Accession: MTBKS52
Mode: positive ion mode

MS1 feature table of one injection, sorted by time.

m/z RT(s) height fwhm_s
702.554 849 1.6e1 4
201.977 849 7.1e0 4
101.070 850 2.2e1 9
100.959 850 9.7e0 5
102.128 850 6.1e0 5
223.987 850 2.3e1 7
526.522 851 9.1e0 3
113.015 851 3.9e1 37
100.012 851 2.2e1 15
246.871 851 7.1e0 4
195.125 852 6.1e0 5
313.901 853 1.2e1 6
686.547 853 6.1e0 5
927.234 853 6.1e0 3
113.965 854 1.7e1 10
284.912 855 3.1e1 14
606.582 855 7.1e0 9
575.396 855 7.2e0 4
185.985 856 1.0e1 4
156.995 856 1.0e1 4
547.505 856 6.2e0 4
182.966 856 3.7e1 3
142.988 856 2.4e1 6
101.507 856 1.3e1 14
160.979 856 9.1e0 4
138.979 857 1.2e1 5
117.963 857 1.2e1 9
188.984 857 8.1e0 8
554.444 857 6.1e0 3
241.888 857 2.1e1 3
125.964 858 6.1e0 4
539.184 859 2.5e1 3
311.255 859 1.4e1 4
114.015 859 1.1e1 7
381.232 859 7.1e0 3
100.960 859 7.1e0 5
615.400 859 3.1e1 4
634.420 859 3.0e1 5
101.010 859 1.2e1 8
632.383 859 9.1e0 4
